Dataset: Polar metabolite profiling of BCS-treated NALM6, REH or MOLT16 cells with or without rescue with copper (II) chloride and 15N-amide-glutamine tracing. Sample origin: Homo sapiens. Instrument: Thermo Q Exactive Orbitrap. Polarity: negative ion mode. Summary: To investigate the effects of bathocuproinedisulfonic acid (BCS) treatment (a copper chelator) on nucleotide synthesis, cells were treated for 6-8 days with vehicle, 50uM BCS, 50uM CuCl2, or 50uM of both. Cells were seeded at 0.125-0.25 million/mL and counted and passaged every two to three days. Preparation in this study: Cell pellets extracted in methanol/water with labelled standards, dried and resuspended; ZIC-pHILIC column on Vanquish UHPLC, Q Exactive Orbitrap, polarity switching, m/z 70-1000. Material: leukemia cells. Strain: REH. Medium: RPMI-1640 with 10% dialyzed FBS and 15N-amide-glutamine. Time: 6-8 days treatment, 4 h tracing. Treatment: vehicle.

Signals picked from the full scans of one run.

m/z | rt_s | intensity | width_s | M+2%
310.989 | 746 | 6.5e5 | 15 | -
145.016 | 746 | 2.1e6 | 9 | -
96.970 | 746 | 6.0e5 | 152 | -
388.967 | 746 | 2.9e5 | 14 | -
112.014 | 746 | 1.8e5 | 27 | -
191.013 | 746 | 1.7e5 | 20 | -
426.071 | 747 | 3.4e5 | 24 | -
85.030 | 748 | 3.0e5 | 30 | -
252.468 | 749 | 6.2e5 | 15 | -
251.471 | 749 | 2.9e5 | 18 | -
78.959 | 749 | 1.8e5 | 8 | -
369.000 | 750 | 2.2e5 | 18 | -
404.006 | 750 | 1.5e5 | 15 | -
481.979 | 751 | 7.1e5 | 15 | -
505.943 | 751 | 4.7e5 | 15 | -
483.973 | 752 | 1.7e6 | 14 | 4
251.969 | 752 | 3.1e5 | 15 | -
504.946 | 752 | 2.4e5 | 15 | -
252.969 | 752 | 1.9e5 | 15 | -
201.042 | 752 | 1.7e5 | 17 | -
482.976 | 753 | 7.2e5 | 16 | -
363.039 | 753 | 6.5e5 | 24 | -
449.059 | 753 | 2.1e5 | 17 | -
503.947 | 753 | 1.7e5 | 15 | -
106.997 | 754 | 1.4e6 | 12 | -
421.064 | 754 | 3.2e5 | 18 | -
219.016 | 754 | 1.7e5 | 17 | -
122.993 | 755 | 1.3e6 | 9 | -
382.064 | 755 | 3.4e5 | 15 | -
362.043 | 755 | 1.9e5 | 24 | -
381.049 | 757 | 2.0e6 | 14 | -
110.993 | 757 | 1.3e6 | 9 | -
380.053 | 757 | 5.2e5 | 14 | -
364.053 | 757 | 3.3e5 | 17 | -
153.992 | 757 | 1.7e5 | 11 | -
274.058 | 757 | 1.7e5 | 17 | -
367.053 | 757 | 1.5e5 | 22 | -
247.010 | 758 | 5.0e5 | 12 | -
337.042 | 758 | 4.8e5 | 20 | 8
140.037 | 758 | 3.2e5 | 17 | -
166.016 | 758 | 2.7e5 | 26 | -
184.027 | 758 | 2.5e5 | 14 | -
155.994 | 760 | 2.5e6 | 8 | -
197.995 | 760 | 1.0e6 | 6 | -
304.079 | 760 | 5.5e5 | 11 | -
360.058 | 760 | 2.3e5 | 14 | -
109.042 | 760 | 2.0e5 | 91 | -
359.027 | 760 | 1.9e5 | 15 | -
303.037 | 760 | 1.7e5 | 16 | -
246.026 | 760 | 1.6e5 | 11 | -
460.902 | 760 | 1.5e5 | 23 | -
166.056 | 761 | 2.1e5 | 410 | -
330.048 | 761 | 1.9e5 | 14 | -
78.959 | 761 | 1.5e5 | 5 | -
197.980 | 763 | 1.7e6 | 18 | -
197.976 | 763 | 6.4e5 | 6 | -
107.993 | 763 | 5.3e5 | 17 | -
197.973 | 763 | 4.1e5 | 6 | -
156.003 | 763 | 3.2e5 | 15 | -
164.019 | 763 | 2.1e5 | 17 | -
390.069 | 763 | 1.6e5 | 16 | -
110.993 | 764 | 2.3e6 | 12 | -
197.978 | 764 | 1.8e6 | 18 | -
197.997 | 764 | 1.6e6 | 17 | -
319.031 | 764 | 6.8e5 | 18 | -
198.061 | 764 | 6.8e5 | 15 | -
87.009 | 764 | 6.4e5 | 6 | -
168.985 | 764 | 6.4e5 | 18 | -
138.988 | 764 | 6.3e5 | 21 | -
440.946 | 764 | 2.2e5 | 9 | -
154.995 | 764 | 2.1e5 | 17 | -
154.048 | 764 | 1.7e5 | 11 | -
336.067 | 764 | 1.7e5 | 40 | -
235.943 | 764 | 1.6e5 | 14 | -
169.016 | 764 | 1.6e5 | 47 | -
233.031 | 764 | 1.5e5 | 18 | -
135.988 | 766 | 7.9e5 | 18 | -
418.964 | 766 | 6.8e5 | 12 | 11
458.904 | 766 | 3.2e5 | 28 | -
154.986 | 766 | 3.1e5 | 17 | -
125.008 | 766 | 2.5e5 | 17 | -
372.058 | 766 | 2.4e5 | 11 | -
339.058 | 766 | 2.3e5 | 18 | -
422.088 | 766 | 2.1e5 | 12 | -
259.962 | 766 | 2.1e5 | 20 | -
287.042 | 766 | 1.9e5 | 14 | -
123.988 | 766 | 1.8e5 | 17 | -
256.237 | 766 | 1.6e5 | 10 | -
108.005 | 767 | 1.5e6 | 18 | 8
151.995 | 767 | 1.0e6 | 18 | -
136.996 | 767 | 8.9e5 | 18 | -
124.996 | 767 | 7.8e5 | 18 | -
98.490 | 767 | 5.3e5 | 17 | -
154.005 | 767 | 4.7e5 | 6 | -
139.995 | 767 | 3.2e5 | 21 | -
236.999 | 767 | 2.2e5 | 21 | -
154.049 | 767 | 2.0e5 | 6 | -
291.037 | 767 | 1.9e5 | 23 | -
126.988 | 767 | 1.6e5 | 20 | -
219.969 | 769 | 8.7e5 | 21 | -
154.998 | 769 | 4.7e5 | 17 | -
388.946 | 769 | 2.5e5 | 29 | -
215.979 | 769 | 2.4e5 | 15 | -
167.990 | 769 | 2.0e5 | 17 | -
259.047 | 769 | 1.7e5 | 24 | -
177.042 | 769 | 1.5e5 | 33 | -
138.021 | 770 | 1.1e6 | 32 | -
461.059 | 770 | 9.5e5 | 15 | 6
172.027 | 770 | 6.7e5 | 42 | -
87.009 | 770 | 5.4e5 | 11 | -
214.986 | 770 | 3.3e5 | 17 | -
378.049 | 770 | 3.0e5 | 23 | -
251.042 | 770 | 2.5e5 | 15 | -
198.019 | 770 | 2.1e5 | 11 | -
307.031 | 770 | 1.5e5 | 14 | -
197.959 | 770 | 1.5e5 | 11 | -
197.998 | 772 | 1.5e6 | 9 | -
349.042 | 772 | 2.5e5 | 12 | -
169.993 | 773 | 8.4e5 | 38 | -
117.021 | 773 | 4.5e5 | 5 | -
337.960 | 775 | 2.5e5 | 11 | -
115.042 | 775 | 1.7e5 | 368 | -
115.078 | 775 | 1.7e5 | 464 | -
131.000 | 775 | 1.7e5 | 59 | -
304.032 | 776 | 1.5e5 | 9 | -
134.995 | 779 | 3.0e5 | 21 | -
116.001 | 779 | 2.1e5 | 48 | -
145.016 | 781 | 1.1e6 | 5 | -
178.959 | 781 | 2.0e5 | 29 | -
293.016 | 781 | 1.6e5 | 8 | -
118.989 | 782 | 3.2e5 | 24 | -
516.967 | 782 | 1.6e5 | 21 | -
426.059 | 784 | 1.8e5 | 24 | -
427.055 | 784 | 6.9e5 | 25 | -
256.956 | 785 | 1.4e6 | 21 | -
138.021 | 785 | 8.2e5 | 8 | -
87.009 | 785 | 6.1e5 | 180 | -
234.974 | 785 | 1.5e5 | 17 | -
238.968 | 785 | 1.5e5 | 22 | -
145.016 | 787 | 1.0e6 | 12 | -
337.042 | 787 | 8.5e5 | 15 | 2
138.967 | 787 | 5.5e5 | 26 | -
116.989 | 787 | 2.2e5 | 24 | -
116.981 | 788 | 1.8e5 | 9 | -
116.981 | 790 | 2.2e5 | 12 | -
278.938 | 790 | 1.6e5 | 21 | -
524.976 | 791 | 1.0e6 | 17 | 6
521.985 | 791 | 6.9e5 | 17 | -
546.945 | 791 | 6.2e5 | 18 | 19
543.954 | 791 | 3.9e5 | 18 | 38
580.026 | 791 | 3.0e5 | 12 | -
272.969 | 791 | 2.7e5 | 17 | -
271.474 | 791 | 1.5e5 | 17 | -
117.021 | 795 | 3.5e5 | 8 | -
141.021 | 796 | 5.5e5 | 20 | -
409.044 | 796 | 2.6e5 | 27 | -
219.016 | 799 | 6.3e5 | 17 | -
345.059 | 799 | 3.4e5 | 14 | -
315.995 | 799 | 2.9e5 | 16 | -
289.021 | 802 | 2.2e5 | 16 | -
349.042 | 803 | 4.4e5 | 17 | 5
245.031 | 807 | 2.5e5 | 15 | -
159.031 | 807 | 2.1e5 | 14 | -
143.000 | 808 | 1.6e5 | 47 | -
112.990 | 808 | 1.5e5 | 6 | -
231.016 | 810 | 2.4e5 | 15 | -
205.000 | 810 | 1.5e5 | 18 | -
424.055 | 814 | 2.6e5 | 35 | -
259.010 | 816 | 2.4e5 | 15 | -
257.982 | 816 | 6.5e5 | 3 | 6
99.009 | 816 | 4.5e5 | 353 | -
337.042 | 817 | 6.4e5 | 30 | -
199.009 | 817 | 4.7e5 | 43 | -
187.967 | 817 | 2.1e5 | 15 | -
129.021 | 819 | 1.4e6 | 50 | -
229.960 | 819 | 3.1e5 | 21 | 9
313.005 | 820 | 3.7e5 | 67 | -
215.998 | 822 | 1.6e5 | 20 | -
145.016 | 825 | 1.6e6 | 88 | -
319.032 | 833 | 5.0e5 | 17 | -
345.059 | 834 | 2.6e5 | 14 | -
367.053 | 834 | 1.8e5 | 10 | -
128.037 | 836 | 8.9e5 | 145 | -
229.977 | 836 | 3.1e5 | 70 | -
172.063 | 836 | 2.9e5 | 14 | -
373.042 | 836 | 2.6e5 | 17 | -
390.983 | 836 | 1.7e5 | 20 | -
663.116 | 837 | 7.2e5 | 11 | 8
502.015 | 837 | 2.4e5 | 12 | -
342.045 | 837 | 2.2e6 | 15 | 3
424.038 | 837 | 3.9e5 | 11 | -
284.042 | 837 | 2.8e5 | 12 | -
196.063 | 837 | 2.1e5 | 12 | -
358.019 | 837 | 2.0e5 | 15 | -
240.053 | 838 | 2.2e6 | 12 | 1
641.134 | 838 | 2.2e5 | 9 | 9
129.021 | 839 | 1.2e6 | 6 | -
116.985 | 839 | 1.1e6 | 6 | -
216.052 | 839 | 8.6e5 | 14 | -
159.529 | 839 | 8.3e5 | 15 | -
